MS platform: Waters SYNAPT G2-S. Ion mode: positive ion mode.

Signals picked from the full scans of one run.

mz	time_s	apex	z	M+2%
744.542	572	3.3e2	-	-
642.514	573	2.2e3	-	-
686.539	573	1.7e3	-	-
777.541	573	1.3e3	-	-
284.294	573	1.0e3	-	-
539.379	573	7.4e2	-	-
677.505	573	3.4e2	-	-
771.533	573	2.9e2	-	-
715.587	573	2.7e2	-	-
598.488	574	2.3e3	1	-
554.462	575	3.9e3	1	-
733.517	575	2.7e3	-	-
506.316	575	6.0e2	-	-
577.370	575	3.9e2	-	-
656.501	575	2.6e2	-	-
745.594	575	2.6e2	-	-
510.436	576	3.1e3	-	-
466.411	576	1.5e3	-	-
776.622	576	1.0e3	1	-
385.235	576	8.9e2	-	-
962.737	576	5.6e2	-	-
481.870	576	5.1e2	-	-
750.613	576	3.5e2	-	-
797.558	576	3.3e2	-	-
753.530	576	2.6e2	1	-
667.477	577	7.6e3	2	-
689.488	577	3.3e3	1	-
405.357	577	2.7e3	-	-
449.383	577	1.5e3	-	-
339.286	577	6.6e2	-	-
383.314	577	6.3e2	-	-
371.162	577	5.8e2	-	-
732.586	577	4.5e2	-	-
737.553	577	4.0e2	-	-
782.586	577	3.8e2	-	-
665.385	577	2.7e2	-	-
418.265	577	2.6e2	-	-
533.317	577	2.5e2	-	-
387.137	578	4.9e2	-	-
473.313	578	2.6e2	-	-
839.288	578	2.5e2	-	-
759.605	578	2.5e2	-	-
301.075	579	4.8e2	-	-
607.470	579	3.2e2	-	-
377.325	579	2.5e2	-	-
593.427	580	1.0e3	-	-
795.615	580	4.7e2	-	-
639.489	580	3.3e2	-	-
215.127	580	3.1e2	-	-
776.635	580	2.8e2	-	-
674.486	580	2.7e2	-	-
557.411	581	7.5e3	1	-
732.598	581	3.9e2	-	-
747.558	581	3.2e2	-	-
626.658	581	2.9e2	-	-
187.144	581	2.9e2	-	-
703.543	581	2.8e2	-	-
536.400	582	1.7e3	-	-
549.411	582	1.2e3	1	-
439.298	582	5.8e2	-	-
325.211	582	4.3e2	-	-
813.695	582	4.2e2	-	-
785.569	582	3.7e2	-	-
818.673	582	3.7e2	-	-
841.660	582	3.5e2	-	-
789.639	582	3.4e2	1	-
820.739	582	3.3e2	-	-
897.735	582	3.2e2	-	-
821.662	582	2.9e2	-	-
539.355	582	2.9e2	-	-
583.400	582	2.8e2	-	-
483.218	582	2.7e2	-	-
823.755	582	2.6e2	-	-
504.873	584	2.9e3	-	-
493.349	584	9.7e2	1	-
423.323	584	9.1e2	-	-
509.323	584	8.5e2	-	-
489.283	584	4.1e2	-	-
703.494	584	3.8e2	-	-
614.480	584	3.6e2	-	-
570.423	584	3.1e2	-	-
702.533	584	2.9e2	-	-
815.708	584	2.9e2	-	-
383.330	584	2.7e2	-	-
832.691	584	2.5e2	-	-
491.373	585	3.7e3	2	-
482.860	585	2.4e3	2	-
920.708	585	3.8e2	-	-
326.377	585	3.2e2	-	-
816.601	585	3.1e2	-	-
921.691	586	1.5e3	-	-
732.511	586	8.0e2	-	-
570.457	586	5.3e2	-	-
1008.786	586	5.1e2	1	-
510.326	586	4.6e2	-	-
782.596	586	4.6e2	-	-
705.494	586	4.3e2	1	-
539.381	586	2.7e2	-	-
876.661	587	3.3e3	-	-
688.482	587	1.2e3	-	-
519.405	587	1.1e3	2	-
729.554	587	4.9e2	1	-
772.582	587	4.4e2	-	-
311.295	587	3.7e2	-	-
801.691	587	3.5e2	-	-
838.635	587	2.9e2	2	-
710.501	587	2.6e2	-	-
858.709	587	2.5e2	-	-
771.606	587	2.5e2	-	-
832.634	588	3.6e3	-	-
510.890	588	9.2e2	2	-
684.529	588	5.6e2	-	-
826.628	588	4.6e2	-	-
772.574	588	4.6e2	-	-
1020.772	588	3.9e2	-	-
441.299	588	3.8e2	-	-
770.570	588	3.5e2	-	-
727.531	588	3.2e2	-	-
788.608	589	3.4e3	-	-
728.548	589	5.4e2	-	-
462.291	589	4.5e2	-	-
173.079	589	4.0e2	-	-
280.100	589	3.2e2	-	-
268.264	589	3.0e2	-	-
748.549	589	2.7e2	-	-
789.594	589	2.6e2	-	-
744.583	590	2.7e3	1	14
640.500	590	6.0e2	-	-
577.334	590	4.9e2	-	-
593.345	590	4.7e2	-	-
495.307	590	4.4e2	-	-
335.125	590	3.0e2	-	-
732.582	590	2.9e2	-	-
284.294	590	2.5e2	-	-
700.556	591	2.8e3	-	-
577.371	591	5.2e2	-	-
815.647	591	4.0e2	-	-
857.699	591	3.9e2	-	-
723.541	591	3.4e2	2	-
656.530	592	2.6e3	-	-
583.408	592	3.3e2	-	-
612.504	593	1.9e3	-	-
453.441	593	5.1e2	-	-
557.405	593	4.7e2	-	-
420.345	593	3.4e2	-	-
831.675	593	3.2e2	-	-
535.359	593	2.6e2	-	-
845.705	593	2.5e2	-	-
512.377	594	5.1e2	-	-
347.316	594	4.5e2	-	-
422.303	594	4.0e2	-	-
523.338	594	3.2e2	-	-
645.470	594	3.1e2	-	-
551.508	594	3.0e2	-	-
728.558	594	2.8e2	-	-
524.452	595	2.1e3	1	-
326.380	595	5.2e2	-	-
507.365	595	3.8e2	-	-
601.425	595	3.6e2	-	-
789.636	595	3.3e2	-	-
693.525	595	2.9e2	-	-
353.303	596	9.8e2	-	-
619.283	596	3.1e2	-	-
149.024	597	2.5e3	-	-
279.158	597	5.5e2	-	-
309.281	597	4.4e2	-	-
801.631	597	3.7e2	-	-
614.487	597	3.3e2	-	-
393.238	597	2.9e2	-	-
790.590	597	2.6e2	-	-
598.627	597	2.6e2	-	-
409.271	599	7.0e3	-	-
688.485	599	1.1e3	-	-
457.271	599	9.0e2	-	-
539.911	599	8.8e2	2	-
391.284	599	7.1e2	-	-
544.455	599	6.0e2	-	-
803.531	599	5.6e2	-	-
792.591	599	4.9e2	-	-
672.527	599	4.6e2	-	-
391.341	599	4.6e2	-	-
395.167	599	4.3e2	-	-
850.775	599	3.7e2	-	-
383.316	599	3.6e2	-	-
797.742	599	3.6e2	-	-
727.546	599	3.3e2	-	-
677.511	599	3.2e2	-	-
841.657	599	2.9e2	-	-
312.361	599	2.6e2	-	-
849.771	599	2.5e2	-	-
548.424	600	1.6e3	2	-
402.358	600	4.7e2	-	-
607.361	600	3.9e2	-	-
738.568	600	3.4e2	-	-
435.367	600	2.8e2	-	-
788.594	600	2.6e2	-	-
705.507	601	6.6e2	1	-
628.496	601	6.2e2	1	-
871.715	601	5.8e2	-	-
538.359	601	5.8e2	-	-
452.394	601	4.8e2	-	-
566.388	601	4.7e2	-	-
689.531	601	4.4e2	-	-
638.485	601	4.1e2	-	-
1078.822	601	4.1e2	-	-
337.103	601	3.4e2	-	-
187.127	601	3.3e2	-	-
794.727	601	3.1e2	-	-
773.655	601	2.9e2	-	-
799.679	601	2.9e2	-	-
175.133	601	2.8e2	-	-
351.099	601	2.6e2	-	-
744.544	601	2.6e2	-	-
521.381	602	1.6e3	-	-
843.684	602	8.8e2	-	-
584.472	602	8.1e2	1	-
355.284	602	7.5e2	-	-
831.684	602	6.7e2	1	-
496.419	602	6.4e2	-	-
817.673	602	5.6e2	1	-
859.706	602	5.5e2	-	-
705.500	602	5.4e2	1	-
803.657	602	4.8e2	1	-
829.719	602	4.7e2	-	-
839.284	602	4.7e2	-	-
677.474	602	4.6e2	-	-
678.478	602	4.4e2	-	-
815.710	602	4.3e2	1	-
484.253	602	4.3e2	-	-
691.489	602	4.1e2	1	-
768.706	602	4.0e2	-	-
827.620	602	3.7e2	-	-
858.710	602	3.6e2	-	-
919.706	602	3.6e2	-	-
661.502	602	3.6e2	-	-
538.365	602	3.4e2	-	-
787.580	602	3.2e2	-	-
802.694	602	3.1e2	-	-
823.315	602	3.0e2	-	-
855.684	602	3.0e2	-	-
420.347	602	2.7e2	-	-
825.693	602	2.7e2	-	-
870.648	602	2.6e2	-	-
540.445	603	9.3e2	1	-
675.513	603	4.7e2	-	-
719.520	603	4.0e2	-	-
753.062	603	3.8e2	-	-
716.548	603	3.5e2	-	-
704.548	603	3.3e2	-	-
684.526	603	3.1e2	-	-
668.618	603	3.1e2	-	-
663.453	603	3.0e2	-	-
797.626	603	2.9e2	1	-
834.753	603	2.8e2	-	-
829.655	604	3.6e2	-	-
539.358	604	3.1e2	-	-
482.407	604	2.9e2	-	-
777.537	604	2.8e2	-	-
867.683	604	2.7e2	-	-
445.259	605	6.3e2	-	-
605.402	605	4.3e2	1	-
439.222	605	3.1e2	-	-
830.669	605	2.9e2	-	-
652.411	605	2.7e2	-	-
505.183	606	7.7e2	-	-
311.294	606	7.4e2	-	-
489.213	606	6.1e2	-	-
621.363	606	5.0e2	-	-
848.765	606	2.8e2	-	-
903.729	606	2.7e2	-	-
594.375	606	2.6e2	-	-
621.377	607	6.3e2	-	-
714.587	607	4.1e2	-	-
703.549	607	3.3e2	-	-
766.654	607	2.8e2	-	-
850.788	607	2.8e2	-	-
635.487	607	2.6e2	-	-
417.240	608	5.0e2	-	-
556.413	608	3.4e2	-	-
818.663	608	3.3e2	-	-
493.349	609	8.0e2	-	-
553.636	609	4.6e2	-	-
263.237	609	4.0e2	-	-
301.075	609	3.9e2	-	-
761.573	609	3.5e2	-	-
593.419	609	2.9e2	-	-
871.657	609	2.6e2	-	-
539.377	610	5.9e2	-	-
335.168	610	4.4e2	-	-
427.281	610	4.3e2	-	-
782.727	610	3.5e2	1	-
418.264	610	2.9e2	-	-
827.639	610	2.9e2	-	-
245.227	610	2.8e2	-	-
841.727	610	2.8e2	-	-
612.468	610	2.8e2	-	-
133.064	610	2.7e2	-	-
921.728	610	2.6e2	-	-
338.342	611	1.8e3	-	-
568.932	611	7.4e2	-	-
645.458	611	5.4e2	-	-
782.605	611	4.6e2	-	-
563.398	611	3.9e2	-	-
173.079	611	3.6e2	-	-
771.563	611	2.9e2	-	-
379.192	611	2.8e2	-	-
776.545	611	2.5e2	-	-
577.445	612	2.1e3	2	-
814.583	612	5.4e2	-	-
155.011	612	3.4e2	-	-
151.096	612	2.6e2	-	-
449.266	613	5.1e2	-	-
490.426	613	3.1e2	-	-
313.184	613	2.9e2	-	-
482.403	613	2.9e2	-	-
731.520	613	2.8e2	-	-
865.677	613	2.7e2	-	-
788.575	613	2.5e2	-	-
473.398	615	2.6e3	1	-
511.354	615	1.7e3	1	-
466.534	615	1.1e3	-	-
748.544	615	6.4e2	-	-
845.683	615	6.0e2	-	-
770.559	615	5.9e2	-	-
782.719	615	5.7e2	-	-
848.769	615	5.7e2	-	-
869.701	615	5.1e2	-	-
858.700	615	4.1e2	-	-
583.404	615	3.8e2	-	-
337.105	615	3.6e2	-	-
335.126	615	3.5e2	-	-
799.678	615	2.9e2	-	-
172.095	615	2.6e2	-	-
383.314	615	2.6e2	-	-
689.532	615	2.5e2	-	-
720.527	615	2.5e2	-	-
725.519	616	4.2e3	1	-
762.219	616	3.2e2	-	-
490.213	616	3.0e2	-	-
827.659	616	2.6e2	-	-
703.506	617	6.3e3	2	-
701.435	617	4.5e2	-	-
430.390	617	4.5e2	-	-
439.194	617	3.8e2	-	-
665.391	617	3.2e2	-	-
512.381	617	2.8e2	-	-
681.493	618	6.4e3	2	-
556.396	618	3.3e2	-	-
781.583	618	2.6e2	-	-
517.334	619	4.5e2	-	-
556.442	619	3.5e2	-	-
177.112	619	3.0e2	-	-
909.706	619	2.8e2	-	-
758.219	620	1.4e3	-	-
350.255	620	3.1e2	-	-
355.288	620	2.9e2	-	-
661.492	620	2.8e2	-	-
688.481	621	9.5e2	-	-
760.218	621	9.2e2	-	-
420.344	621	9.1e2	1	-
843.691	621	6.3e2	-	-
436.318	621	5.7e2	-	-
512.417	621	3.9e2	-	-
700.574	621	3.9e2	-	-
612.643	621	3.4e2	-	-
554.462	621	3.2e2	-	-
473.307	621	3.1e2	-	-
899.779	621	2.9e2	-	-
684.202	622	1.8e3	-	-
685.203	622	1.4e3	1	32
523.340	622	6.3e2	-	-
445.267	622	4.0e2	-	-
919.708	622	2.9e2	-	-
457.271	623	7.3e3	-	-
584.929	623	1.1e3	-	-
357.212	623	6.9e2	-	-
820.737	623	4.3e2	-	-
731.577	623	2.9e2	-	-
612.554	624	1.3e3	-	-
686.201	624	1.3e3	1	-
776.623	624	4.3e2	-	-
694.544	624	4.0e2	-	-
845.707	624	3.8e2	-	-
445.255	624	3.1e2	-	-
465.374	624	2.9e2	-	-
862.785	624	2.6e2	-	-
275.164	624	2.6e2	-	-
442.301	625	2.4e3	-	-
759.221	625	1.2e3	1	32
419.315	625	4.9e2	-	-
638.479	625	4.1e2	-	-
857.706	625	3.4e2	-	-
656.498	625	2.8e2	-	-
1046.750	626	5.7e2	1	-
719.513	626	4.9e2	-	-
577.440	626	4.8e2	-	-
621.361	626	4.1e2	-	-
691.482	626	3.5e2	-	-
527.402	627	6.4e3	2	-
606.467	627	2.9e3	2	-
